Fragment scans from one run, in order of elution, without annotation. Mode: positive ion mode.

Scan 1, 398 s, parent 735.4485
133.0851 2
184.0715 4
227.2007 6
228.2129 3
567.9841 2
731.5182 3
732.5028 4
733.3958 3
733.4749 5
735.4518 100

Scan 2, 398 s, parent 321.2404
100.1191 5
107.0697 5
111.0815 3
151.0975 8
191.0735 6
199.1714 6
203.0850 4
319.2152 11
319.3883 5
321.2419 100

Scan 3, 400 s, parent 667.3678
227.2003 97
228.2031 16
325.2708 24
427.2843 18
487.2997 14
547.3210 22
607.3425 13
664.3890 11
665.3990 33
667.3653 100

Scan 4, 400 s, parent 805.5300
89.0630 6
166.0879 5
309.2672 5
325.2639 5
369.2873 4
729.4047 4
749.4080 5
801.5809 6
802.5766 5
805.5279 100

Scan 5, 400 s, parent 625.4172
227.2014 10
243.9409 3
245.9371 6
331.9522 3
393.9700 4
475.9952 4
477.9911 5
540.0061 10
622.0287 100
623.0307 23

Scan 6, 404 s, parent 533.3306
133.0819 7
177.1089 7
227.1995 40
255.2325 74
256.2340 8
522.3430 6
530.2992 13
531.3001 12
531.3841 54
533.3291 100

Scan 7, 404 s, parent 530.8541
89.0591 7
95.0866 6
133.0871 11
141.8705 5
177.1628 6
254.1549 5
255.2318 100
256.2332 14
457.2802 11
529.2997 84

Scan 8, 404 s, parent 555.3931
177.1100 4
227.2006 100
228.2020 13
255.2311 26
256.2373 4
509.3685 4
544.8601 3
552.8666 4
553.3107 6
553.3674 7

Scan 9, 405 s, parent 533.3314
133.0871 10
227.2004 16
255.2329 72
256.2369 16
522.3366 4
530.3013 11
530.8574 10
531.3071 14
531.3820 52
533.3284 100

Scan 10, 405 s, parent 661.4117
89.0617 5
124.0819 5
133.0876 7
146.0939 5
228.2031 5
461.2390 5
658.5071 6
659.4733 6
659.5313 5
661.4142 100

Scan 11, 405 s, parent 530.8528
89.0579 9
109.1001 6
133.0844 7
255.2307 86
256.2356 25
303.1028 6
457.2728 19
458.2749 11
529.2988 100
530.8519 7

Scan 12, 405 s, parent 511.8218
89.0604 14
177.1133 4
227.2014 100
228.2026 16
255.2318 58
256.2331 9
465.3401 6
508.8461 5
509.2983 5
511.8210 52

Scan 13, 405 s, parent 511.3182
85.1012 4
133.0862 8
211.2082 4
227.2000 100
228.2036 16
255.2324 73
256.2356 16
500.3287 3
509.3435 3
511.3181 92

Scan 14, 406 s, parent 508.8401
87.0452 4
89.0586 6
133.0844 6
177.1124 3
211.2099 4
227.2007 100
228.2055 16
255.2322 78
256.2347 19
507.2907 4

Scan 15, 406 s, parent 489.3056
89.0606 4
133.0852 8
221.1346 4
227.2005 7
255.2321 56
256.2354 10
478.3208 4
486.2809 7
487.3606 16
489.3045 100

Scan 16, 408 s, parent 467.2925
89.0591 6
188.1050 6
211.2090 5
221.1376 4
227.1991 54
228.2051 10
255.2319 29
256.2347 5
449.3139 4
467.2939 100

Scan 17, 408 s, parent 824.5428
255.2317 3
256.2368 2
595.3277 3
820.5898 3
821.5952 1
824.5436 100

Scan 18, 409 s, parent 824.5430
255.2322 3
256.2362 3
595.3309 2
820.5974 2
824.5432 100

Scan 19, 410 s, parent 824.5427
255.2320 3
256.2346 3
595.3306 2
820.5967 2
821.5967 2
824.5426 100

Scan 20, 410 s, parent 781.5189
779.5130 100
781.5199 10

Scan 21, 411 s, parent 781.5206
779.5127 100
781.5212 10

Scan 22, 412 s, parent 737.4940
735.4869 100
737.4940 10

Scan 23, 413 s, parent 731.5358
89.0601 6
133.0857 6
177.1134 4
255.2319 100
256.2354 15
713.5021 6
731.5340 16

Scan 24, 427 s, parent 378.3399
147.1121 7
175.1174 9
183.1696 9
196.1281 10
227.2040 12
255.9361 9
271.1406 7
332.2205 7
337.1881 9
378.3351 100

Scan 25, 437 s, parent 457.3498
89.0599 5
164.9668 6
179.1822 6
205.1168 6
253.1233 5
307.2625 12
308.2647 5
403.8683 10
437.3784 6
457.3472 100

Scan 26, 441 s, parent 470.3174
181.1559 6
239.2353 6
283.2634 100
284.2637 13
285.2649 9
467.2802 6
467.4686 7
467.5401 8
468.4187 7
470.3229 23

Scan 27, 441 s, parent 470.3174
89.0594 6
166.0923 10
177.1254 5
239.2341 5
283.2653 100
284.2680 15
307.7158 4
377.2177 5
467.5367 7
470.3170 14

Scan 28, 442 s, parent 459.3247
83.0869 4
85.1015 5
89.0610 23
133.0872 18
134.0956 4
177.1109 16
283.2621 100
284.2673 16
285.2663 7
457.3529 4

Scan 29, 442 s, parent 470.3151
81.0696 7
85.0275 4
99.1154 7
133.0892 7
144.0754 6
283.2646 100
284.2663 19
329.7339 4
368.3264 5
470.3199 5

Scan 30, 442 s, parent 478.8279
87.0444 10
137.1377 5
177.1123 7
239.2380 7
255.2325 5
283.2630 100
284.2666 27
285.2743 7
470.3187 10
471.3613 6

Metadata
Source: Homo sapiens
Acquired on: maXis impact HD
Extract: 90% ethanol-water
Material: stool (fecal swab)
Method: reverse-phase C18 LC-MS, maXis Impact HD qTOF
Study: American Gut Phase 1 - Metabolomics
Keywords: human, stool, fecal, metabolome
Repository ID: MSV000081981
